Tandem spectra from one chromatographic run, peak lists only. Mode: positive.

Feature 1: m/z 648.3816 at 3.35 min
[mz:648.3787 int:38 / mz:613.2871 int:11 / mz:412.2192 int:11 / mz:397.2107 int:7 / mz:369.2130 int:6 / mz:357.2461 int:13 / mz:330.1672 int:7 / mz:316.1498 int:8 / mz:284.1238 int:12 / mz:230.1582 int:12 / mz:229.1544 int:100 / mz:226.1526 int:8 / mz:183.1458 int:8 / mz:129.1015 int:30]

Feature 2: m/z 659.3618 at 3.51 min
[mz:571.3224 int:14 / mz:442.2766 int:27 / mz:249.1238 int:11 / mz:243.1557 int:15 / mz:242.1497 int:100 / mz:229.1546 int:33 / mz:225.1227 int:33 / mz:214.1556 int:33 / mz:208.0970 int:14 / mz:197.1282 int:17 / mz:196.1449 int:10 / mz:131.1186 int:41 / mz:120.0813 int:13 / mz:86.0978 int:21]

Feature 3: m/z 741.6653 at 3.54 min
[mz:455.2140 int:12 / mz:343.1322 int:11 / mz:342.1286 int:42 / mz:294.1135 int:8 / mz:293.1121 int:54 / mz:266.1195 int:8 / mz:265.1181 int:56 / mz:213.1610 int:19 / mz:213.0881 int:25 / mz:185.1658 int:45 / mz:137.0786 int:16 / mz:136.0758 int:100 / mz:120.0792 int:8 / mz:86.0985 int:12]

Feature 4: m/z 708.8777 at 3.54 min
[mz:708.8755 int:37 / mz:655.3515 int:13 / mz:568.3198 int:10 / mz:431.2623 int:8 / mz:415.2195 int:10 / mz:362.1702 int:14 / mz:263.1021 int:8 / mz:215.1009 int:11 / mz:213.1246 int:10 / mz:201.1222 int:57 / mz:174.1373 int:10 / mz:173.1291 int:100 / mz:147.1136 int:10 / mz:120.0798 int:19]

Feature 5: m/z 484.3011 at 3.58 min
[mz:484.2989 int:80 / mz:482.2871 int:21 / mz:438.2943 int:26 / mz:359.1596 int:55 / mz:354.2053 int:28 / mz:313.1524 int:22 / mz:286.1305 int:49 / mz:285.1201 int:20 / mz:258.1350 int:36 / mz:244.1248 int:47 / mz:194.1043 int:33 / mz:168.0995 int:19 / mz:156.0752 int:48 / mz:110.0717 int:100]

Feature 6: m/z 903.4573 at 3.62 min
[mz:903.4567 int:100 / mz:690.3311 int:31 / mz:689.3244 int:83 / mz:671.3126 int:75 / mz:661.3294 int:29 / mz:588.2787 int:46 / mz:570.2673 int:51 / mz:560.2834 int:23 / mz:542.2686 int:21 / mz:475.1917 int:23 / mz:457.1819 int:29 / mz:388.1625 int:24 / mz:316.1867 int:53 / mz:215.1398 int:69]

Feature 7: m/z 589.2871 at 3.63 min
[mz:558.0128 int:9 / mz:345.1795 int:7 / mz:247.1210 int:18 / mz:246.1120 int:100 / mz:229.1543 int:7 / mz:228.1335 int:9 / mz:227.1059 int:31 / mz:218.1169 int:48 / mz:215.1399 int:6 / mz:213.1583 int:8 / mz:159.0926 int:8 / mz:136.0746 int:6 / mz:120.0796 int:11 / mz:116.0718 int:10]

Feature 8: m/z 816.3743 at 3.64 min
[mz:636.2635 int:38 / mz:490.1930 int:27 / mz:462.2003 int:23 / mz:408.2180 int:24 / mz:374.2469 int:31 / mz:327.1286 int:44 / mz:313.1502 int:30 / mz:310.1408 int:47 / mz:261.1572 int:100 / mz:233.1656 int:78 / mz:212.0989 int:22 / mz:147.0770 int:72 / mz:136.0777 int:55 / mz:130.0507 int:29]

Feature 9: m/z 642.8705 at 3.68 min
[mz:348.7247 int:32 / mz:313.1521 int:32 / mz:312.1911 int:53 / mz:296.1235 int:34 / mz:295.1397 int:100 / mz:294.1808 int:41 / mz:278.1114 int:33 / mz:272.1720 int:40 / mz:255.1455 int:42 / mz:254.1134 int:37 / mz:212.1039 int:89 / mz:195.0769 int:51 / mz:187.1435 int:30 / mz:136.0761 int:39]

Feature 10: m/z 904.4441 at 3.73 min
[mz:904.4435 int:100 / mz:773.3510 int:32 / mz:720.3226 int:28 / mz:658.3242 int:56 / mz:589.2275 int:39 / mz:527.2825 int:34 / mz:510.2560 int:41 / mz:476.1458 int:33 / mz:413.2391 int:32 / mz:361.1169 int:48 / mz:343.1611 int:63 / mz:230.0771 int:39 / mz:185.1282 int:72 / mz:157.1336 int:33]

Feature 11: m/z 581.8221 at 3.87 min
[mz:575.3285 int:29 / mz:327.2040 int:20 / mz:288.2058 int:24 / mz:272.1779 int:25 / mz:271.1778 int:23 / mz:262.1179 int:29 / mz:234.1240 int:27 / mz:228.1354 int:25 / mz:213.1591 int:48 / mz:186.1675 int:22 / mz:185.1643 int:100 / mz:175.1186 int:48 / mz:159.0920 int:55 / mz:120.0801 int:29]

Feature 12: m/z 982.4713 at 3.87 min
[mz:798.4039 int:18 / mz:797.4055 int:44 / mz:684.3265 int:11 / mz:668.3575 int:10 / mz:500.2702 int:15 / mz:474.2269 int:25 / mz:473.2231 int:100 / mz:387.1899 int:12 / mz:357.1499 int:10 / mz:356.1460 int:41 / mz:298.1401 int:14 / mz:229.1162 int:24 / mz:227.1024 int:38 / mz:199.1062 int:12]

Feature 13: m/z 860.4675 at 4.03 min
[mz:783.4752 int:11 / mz:782.4814 int:15 / mz:729.8929 int:11 / mz:669.3947 int:17 / mz:555.3495 int:36 / mz:447.2393 int:17 / mz:408.2249 int:15 / mz:328.1656 int:11 / mz:322.1519 int:17 / mz:261.1601 int:26 / mz:244.1657 int:56 / mz:233.1650 int:53 / mz:159.0920 int:100 / mz:120.0813 int:17]

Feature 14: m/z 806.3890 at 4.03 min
[mz:774.3477 int:20 / mz:773.8452 int:33 / mz:773.3406 int:47 / mz:457.2260 int:25 / mz:439.2228 int:14 / mz:344.1441 int:48 / mz:298.1354 int:14 / mz:246.0793 int:14 / mz:245.0760 int:100 / mz:227.1753 int:15 / mz:219.1502 int:22 / mz:215.1355 int:17 / mz:187.1454 int:17 / mz:120.0814 int:19]

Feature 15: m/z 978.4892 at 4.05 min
[mz:978.4991 int:10 / mz:826.3747 int:11 / mz:807.4243 int:13 / mz:806.4233 int:58 / mz:805.4205 int:100 / mz:777.4260 int:10 / mz:693.3421 int:12 / mz:692.3352 int:29 / mz:664.3458 int:10 / mz:482.1982 int:18 / mz:425.1733 int:10 / mz:239.1150 int:9 / mz:216.0944 int:15 / mz:212.1017 int:13]

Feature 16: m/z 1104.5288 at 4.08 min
[mz:1104.5232 int:60 / mz:567.3503 int:29 / mz:357.2140 int:29 / mz:339.2014 int:86 / mz:329.2170 int:26 / mz:318.1829 int:50 / mz:311.2072 int:24 / mz:302.1131 int:25 / mz:274.1187 int:28 / mz:258.1445 int:51 / mz:240.1350 int:100 / mz:187.1079 int:93 / mz:171.1142 int:33 / mz:159.0917 int:37]

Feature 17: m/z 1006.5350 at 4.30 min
[mz:1006.5347 int:100 / mz:989.5163 int:42 / mz:875.4417 int:37 / mz:858.4213 int:23 / mz:857.4266 int:22 / mz:689.3667 int:47 / mz:672.3349 int:33 / mz:671.3542 int:28 / mz:588.3151 int:40 / mz:537.3877 int:43 / mz:477.2077 int:35 / mz:327.2016 int:67 / mz:262.1201 int:39 / mz:213.1591 int:24]

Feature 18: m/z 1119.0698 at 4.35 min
[mz:764.3261 int:15 / mz:763.3248 int:30 / mz:680.8690 int:9 / mz:624.3194 int:6 / mz:602.2748 int:8 / mz:601.2673 int:29 / mz:600.2672 int:100 / mz:582.2618 int:6 / mz:481.2072 int:26 / mz:453.2185 int:19 / mz:318.1451 int:18 / mz:261.1235 int:14 / mz:233.1288 int:23 / mz:136.0752 int:10]

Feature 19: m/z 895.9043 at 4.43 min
[mz:860.3759 int:54 / mz:706.8149 int:25 / mz:503.2260 int:25 / mz:402.1746 int:45 / mz:394.1405 int:35 / mz:378.1683 int:31 / mz:293.1170 int:33 / mz:279.1198 int:23 / mz:277.1161 int:28 / mz:251.1231 int:31 / mz:247.1283 int:62 / mz:247.0736 int:45 / mz:136.0764 int:66 / mz:120.0816 int:100]

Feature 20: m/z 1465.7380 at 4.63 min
[mz:880.5337 int:6 / mz:879.5284 int:11 / mz:782.5621 int:11 / mz:781.5598 int:24 / mz:391.2828 int:5 / mz:374.2765 int:25 / mz:373.2728 int:100 / mz:356.2661 int:6 / mz:355.2629 int:27]

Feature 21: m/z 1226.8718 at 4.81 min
[mz:817.5798 int:6 / mz:392.2875 int:5 / mz:391.2836 int:18 / mz:375.2794 int:4 / mz:374.2766 int:28 / mz:373.2733 int:100 / mz:356.2662 int:19 / mz:355.2628 int:75 / mz:337.2522 int:6]

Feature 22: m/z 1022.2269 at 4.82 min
[mz:391.2840 int:12 / mz:375.2803 int:4 / mz:374.2773 int:27 / mz:373.2733 int:100 / mz:356.2666 int:26 / mz:355.2627 int:99 / mz:337.2521 int:8]

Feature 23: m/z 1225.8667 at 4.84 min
[mz:817.5773 int:5 / mz:391.2846 int:17 / mz:374.2769 int:24 / mz:373.2733 int:100 / mz:356.2680 int:21 / mz:355.2633 int:84 / mz:337.2523 int:7]

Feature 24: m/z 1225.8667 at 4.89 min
[mz:407.2795 int:16 / mz:391.2845 int:22 / mz:390.2702 int:10 / mz:389.2706 int:17 / mz:374.2802 int:20 / mz:373.2729 int:100 / mz:372.2560 int:5 / mz:371.2574 int:11 / mz:356.2644 int:12 / mz:355.2634 int:59 / mz:354.2474 int:5 / mz:353.2445 int:14 / mz:337.2509 int:9]

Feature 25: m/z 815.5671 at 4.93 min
[mz:429.2654 int:10 / mz:409.2152 int:9 / mz:408.2872 int:12 / mz:407.2779 int:34 / mz:390.2746 int:11 / mz:389.2685 int:43 / mz:375.2128 int:12 / mz:373.2705 int:21 / mz:372.2599 int:29 / mz:371.2565 int:100 / mz:355.2634 int:28 / mz:354.2522 int:21 / mz:353.2466 int:59 / mz:335.2408 int:14]

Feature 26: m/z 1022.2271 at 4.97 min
[mz:817.5810 int:6 / mz:392.2872 int:19 / mz:391.2837 int:64 / mz:374.2762 int:26 / mz:373.2731 int:100 / mz:356.2661 int:19 / mz:355.2626 int:73 / mz:337.2525 int:9]

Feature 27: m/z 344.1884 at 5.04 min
[mz:280.1752 int:4 / mz:240.1938 int:9 / mz:240.1504 int:18 / mz:239.1463 int:100 / mz:223.1858 int:6 / mz:222.1843 int:36]

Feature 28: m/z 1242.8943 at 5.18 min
[mz:839.5636 int:4 / mz:819.5874 int:4 / mz:818.5844 int:16 / mz:817.5804 int:33 / mz:799.5704 int:6 / mz:431.2768 int:9 / mz:427.3239 int:12 / mz:426.3208 int:47 / mz:391.2840 int:12 / mz:374.2768 int:26 / mz:373.2734 int:100 / mz:356.2658 int:4 / mz:355.2628 int:16]

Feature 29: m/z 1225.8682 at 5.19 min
[mz:818.5845 int:10 / mz:817.5809 int:21 / mz:799.5695 int:6 / mz:391.2840 int:6 / mz:374.2766 int:26 / mz:373.2730 int:100 / mz:356.2660 int:8 / mz:355.2626 int:29]

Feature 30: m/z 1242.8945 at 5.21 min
[mz:834.6085 int:5 / mz:819.5881 int:6 / mz:818.5847 int:20 / mz:817.5808 int:44 / mz:799.5710 int:7 / mz:431.2772 int:8 / mz:427.3235 int:20 / mz:426.3211 int:83 / mz:391.2840 int:12 / mz:374.2768 int:23 / mz:373.2735 int:100 / mz:356.2663 int:11 / mz:355.2626 int:46]

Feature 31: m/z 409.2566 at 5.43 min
[mz:409.2533 int:100 / mz:357.2808 int:16 / mz:355.2611 int:11 / mz:327.2647 int:21 / mz:215.1776 int:10 / mz:195.1360 int:13 / mz:189.1611 int:10 / mz:185.1303 int:11 / mz:161.1339 int:12 / mz:135.1169 int:12 / mz:131.0863 int:10 / mz:119.0792 int:9 / mz:109.1010 int:13 / mz:92.0590 int:9]

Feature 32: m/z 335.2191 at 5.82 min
[mz:335.2169 int:100 / mz:294.2499 int:13 / mz:276.2280 int:9 / mz:243.0892 int:6 / mz:231.0881 int:6 / mz:199.0589 int:7 / mz:178.1549 int:6 / mz:150.0611 int:8 / mz:147.1169 int:8 / mz:132.0892 int:9 / mz:131.0887 int:7 / mz:121.1058 int:7 / mz:107.0854 int:10 / mz:95.0913 int:6]

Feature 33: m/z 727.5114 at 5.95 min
[mz:337.2300 int:5 / mz:337.1060 int:10 / mz:336.2227 int:21 / mz:335.2185 int:100 / mz:333.2033 int:10]

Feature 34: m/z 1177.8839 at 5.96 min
[mz:786.5945 int:9 / mz:785.5912 int:18 / mz:376.2924 int:5 / mz:375.2890 int:21 / mz:358.2818 int:34 / mz:357.2788 int:100 / mz:339.2679 int:8]

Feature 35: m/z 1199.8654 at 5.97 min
[mz:808.5756 int:9 / mz:807.5726 int:18 / mz:434.2950 int:6 / mz:433.2920 int:25 / mz:416.2852 int:24 / mz:415.2814 int:100 / mz:413.2664 int:8]

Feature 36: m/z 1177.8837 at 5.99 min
[mz:785.5916 int:6 / mz:375.2881 int:11 / mz:358.2826 int:28 / mz:357.2784 int:100 / mz:339.2670 int:8]

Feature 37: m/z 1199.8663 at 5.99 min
[mz:808.5808 int:8 / mz:807.5820 int:7 / mz:649.3439 int:6 / mz:434.2936 int:7 / mz:433.2921 int:27 / mz:417.2875 int:10 / mz:416.2853 int:28 / mz:415.2815 int:100 / mz:414.2711 int:6 / mz:413.2643 int:21 / mz:186.0746 int:5]

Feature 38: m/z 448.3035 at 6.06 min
[mz:448.3009 int:100 / mz:366.2974 int:13 / mz:364.1803 int:7 / mz:336.2239 int:6 / mz:335.2198 int:51 / mz:320.2871 int:7 / mz:317.2102 int:6 / mz:316.2295 int:13 / mz:308.1853 int:8 / mz:221.1181 int:5 / mz:166.0566 int:10 / mz:149.0255 int:10 / mz:123.1199 int:9 / mz:78.0447 int:6]

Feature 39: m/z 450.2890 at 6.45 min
[mz:327.2734 int:30 / mz:326.2695 int:100 / mz:281.2762 int:9 / mz:280.2628 int:56 / mz:252.2634 int:11 / mz:239.2352 int:11 / mz:203.1418 int:9 / mz:194.0523 int:15 / mz:189.1246 int:27 / mz:175.1120 int:24 / mz:149.0982 int:17 / mz:135.0763 int:9 / mz:121.0659 int:8 / mz:109.0995 int:7]

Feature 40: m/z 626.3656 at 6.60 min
[mz:624.0363 int:50 / mz:623.0322 int:100 / mz:622.0273 int:7 / mz:541.0104 int:14 / mz:534.3169 int:12 / mz:477.9928 int:6 / mz:390.2770 int:6 / mz:310.3143 int:5 / mz:293.3034 int:5 / mz:292.3011 int:30 / mz:286.0676 int:11 / mz:207.0070 int:5]

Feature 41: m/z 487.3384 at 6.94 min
[mz:487.3394 int:100 / mz:485.3100 int:7 / mz:337.2756 int:10 / mz:231.2024 int:6 / mz:205.9898 int:7 / mz:189.0165 int:8 / mz:159.1140 int:7 / mz:157.1035 int:7 / mz:149.1318 int:9 / mz:140.0659 int:8 / mz:137.1298 int:6 / mz:135.0785 int:8 / mz:131.0821 int:7 / mz:93.0725 int:7]

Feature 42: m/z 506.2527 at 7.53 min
[mz:250.1137 int:5 / mz:249.1115 int:42 / mz:129.0554 int:8 / mz:121.0650 int:17 / mz:119.0481 int:12 / mz:111.0447 int:7 / mz:105.0707 int:100]

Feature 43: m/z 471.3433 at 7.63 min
[mz:471.3438 int:100 / mz:323.2833 int:1 / mz:322.2788 int:6 / mz:321.2763 int:26 / mz:173.0563 int:1 / mz:151.0750 int:4]

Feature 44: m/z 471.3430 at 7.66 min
[mz:471.3415 int:100 / mz:335.2273 int:3 / mz:322.2812 int:16 / mz:321.2756 int:49 / mz:297.1169 int:4 / mz:296.1238 int:4 / mz:279.0952 int:3 / mz:261.1903 int:3 / mz:213.0887 int:4 / mz:189.0079 int:4 / mz:173.0571 int:4 / mz:149.1311 int:5 / mz:117.0688 int:3 / mz:105.0889 int:3]

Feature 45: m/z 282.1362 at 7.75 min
[mz:252.1253 int:56 / mz:231.1207 int:30 / mz:229.1242 int:12 / mz:226.1003 int:11 / mz:223.1217 int:22 / mz:222.1139 int:100 / mz:221.1050 int:25 / mz:216.1137 int:12 / mz:215.1053 int:48 / mz:214.0991 int:35 / mz:208.0988 int:16 / mz:207.0928 int:39 / mz:200.0858 int:13 / mz:194.0852 int:11]

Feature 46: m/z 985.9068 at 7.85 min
[mz:985.9012 int:100 / mz:840.8348 int:5 / mz:711.2867 int:8 / mz:639.2718 int:5 / mz:557.2128 int:5 / mz:553.2267 int:5 / mz:539.2101 int:11 / mz:485.1960 int:6 / mz:453.1694 int:12 / mz:385.1497 int:6 / mz:381.1521 int:6 / mz:367.1342 int:8 / mz:281.0979 int:10 / mz:155.0704 int:6]

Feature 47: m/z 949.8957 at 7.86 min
[mz:949.9013 int:100 / mz:625.2466 int:14 / mz:553.2252 int:11 / mz:539.2067 int:16 / mz:453.1708 int:15 / mz:399.1601 int:7 / mz:385.1440 int:8 / mz:381.1501 int:11 / mz:367.1364 int:24 / mz:361.2043 int:21 / mz:344.1917 int:10 / mz:343.1942 int:60 / mz:281.1000 int:16 / mz:155.0713 int:13]

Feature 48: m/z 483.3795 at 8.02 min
[mz:483.3786 int:100 / mz:481.3606 int:34 / mz:425.2122 int:5 / mz:325.9402 int:5 / mz:321.2749 int:18 / mz:219.0766 int:10 / mz:214.8736 int:5 / mz:210.0838 int:6 / mz:203.8827 int:5 / mz:201.0590 int:5 / mz:187.0314 int:8 / mz:175.0926 int:6 / mz:173.0260 int:5 / mz:132.0436 int:5]

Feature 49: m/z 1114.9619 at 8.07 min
[mz:1114.9618 int:100 / mz:1112.4775 int:5 / mz:976.3973 int:5 / mz:639.2546 int:6 / mz:625.2499 int:7 / mz:539.2109 int:14 / mz:472.1803 int:7 / mz:454.1744 int:5 / mz:453.1797 int:7 / mz:367.1361 int:8 / mz:281.1028 int:9 / mz:259.1120 int:5 / mz:241.1057 int:5 / mz:155.0710 int:31]

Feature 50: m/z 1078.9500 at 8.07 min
[mz:1078.9485 int:100 / mz:639.2610 int:5 / mz:625.2428 int:7 / mz:553.2241 int:6 / mz:539.2078 int:12 / mz:471.1883 int:5 / mz:467.1859 int:7 / mz:453.1763 int:11 / mz:381.1551 int:5 / mz:367.1370 int:9 / mz:259.1186 int:7 / mz:241.1120 int:7 / mz:156.0743 int:5 / mz:155.0709 int:16]

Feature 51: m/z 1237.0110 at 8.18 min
[mz:1237.0134 int:100 / mz:1181.1108 int:8 / mz:1071.9285 int:10 / mz:970.4126 int:11 / mz:730.2985 int:8 / mz:643.2654 int:11 / mz:557.2119 int:13 / mz:517.2343 int:11 / mz:367.1425 int:10 / mz:327.1462 int:11 / mz:259.1188 int:8 / mz:241.1039 int:17 / mz:155.0715 int:46 / mz:101.0880 int:8]

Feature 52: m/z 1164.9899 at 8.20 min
[mz:1164.9866 int:100 / mz:711.2874 int:5 / mz:625.2606 int:6 / mz:571.2401 int:4 / mz:553.2221 int:4 / mz:539.2098 int:13 / mz:467.1840 int:5 / mz:453.1728 int:5 / mz:367.1363 int:6 / mz:281.0984 int:4 / mz:259.1175 int:5 / mz:241.1075 int:7 / mz:169.0867 int:5 / mz:155.0712 int:16]

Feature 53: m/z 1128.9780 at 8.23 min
[mz:1128.9784 int:100 / mz:625.2491 int:7 / mz:571.2360 int:8 / mz:539.2042 int:8 / mz:467.1930 int:10 / mz:381.1521 int:6 / mz:367.1350 int:9 / mz:327.1407 int:7 / mz:255.1198 int:6 / mz:241.1073 int:10 / mz:173.0802 int:10 / mz:169.0881 int:9 / mz:156.0752 int:7 / mz:155.0697 int:33]

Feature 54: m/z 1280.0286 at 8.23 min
[mz:1280.0283 int:96 / mz:1277.5077 int:11 / mz:969.3845 int:13 / mz:797.3134 int:12 / mz:625.2458 int:12 / mz:557.2245 int:18 / mz:539.2133 int:17 / mz:453.1663 int:15 / mz:431.1952 int:18 / mz:367.1341 int:11 / mz:259.1112 int:13 / mz:241.1081 int:43 / mz:156.0726 int:15 / mz:155.0706 int:100]

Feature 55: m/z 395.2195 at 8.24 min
[mz:367.1994 int:19 / mz:203.0233 int:23 / mz:191.0030 int:23 / mz:189.0055 int:74 / mz:185.0097 int:19 / mz:177.0047 int:27 / mz:174.9897 int:100 / mz:173.0100 int:39 / mz:170.9950 int:32 / mz:157.0148 int:16 / mz:156.9799 int:19 / mz:148.9608 int:22 / mz:145.0164 int:16 / mz:116.9832 int:20]

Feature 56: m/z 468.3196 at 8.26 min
[mz:468.3204 int:100 / mz:320.2626 int:4 / mz:319.2600 int:32 / mz:317.2452 int:2 / mz:213.0884 int:2 / mz:191.0659 int:2 / mz:190.0549 int:2 / mz:187.0354 int:3 / mz:173.0577 int:3 / mz:172.0492 int:12 / mz:151.0733 int:2]

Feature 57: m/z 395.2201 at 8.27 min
[mz:199.0275 int:26 / mz:191.0030 int:40 / mz:189.0068 int:87 / mz:185.0117 int:24 / mz:181.0536 int:26 / mz:177.0060 int:67 / mz:176.9868 int:30 / mz:174.9907 int:100 / mz:173.0101 int:36 / mz:171.0299 int:25 / mz:170.9954 int:26 / mz:161.0093 int:28 / mz:148.9623 int:30 / mz:116.9821 int:36]

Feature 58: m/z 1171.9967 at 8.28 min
[mz:1171.9968 int:100 / mz:797.3113 int:4 / mz:743.3112 int:4 / mz:553.2336 int:6 / mz:539.2112 int:8 / mz:499.2137 int:4 / mz:467.1914 int:6 / mz:453.1767 int:5 / mz:381.1503 int:6 / mz:367.1317 int:6 / mz:259.1212 int:4 / mz:241.1042 int:4 / mz:169.0874 int:6 / mz:155.0710 int:21]

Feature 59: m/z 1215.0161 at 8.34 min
[mz:1215.0106 int:100 / mz:639.2509 int:6 / mz:625.2680 int:5 / mz:571.2354 int:7 / mz:553.2183 int:6 / mz:539.2131 int:13 / mz:467.1806 int:6 / mz:453.1718 int:7 / mz:259.1155 int:9 / mz:255.1241 int:5 / mz:241.1074 int:6 / mz:173.0795 int:5 / mz:169.0826 int:7 / mz:155.0711 int:22]

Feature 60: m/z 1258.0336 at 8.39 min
[mz:1258.0365 int:40 / mz:573.5366 int:4 / mz:572.5259 int:13 / mz:554.5154 int:6 / mz:539.2023 int:4 / mz:381.1522 int:4 / mz:367.1396 int:9 / mz:366.1391 int:100 / mz:204.0855 int:58 / mz:186.0777 int:39 / mz:168.0631 int:6 / mz:155.0690 int:7 / mz:138.0561 int:4]

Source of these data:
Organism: Mus musculus
Acquired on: impact
Health: healthy
Extract: methanol-water (1:1)
Material: caecum tissue
Method: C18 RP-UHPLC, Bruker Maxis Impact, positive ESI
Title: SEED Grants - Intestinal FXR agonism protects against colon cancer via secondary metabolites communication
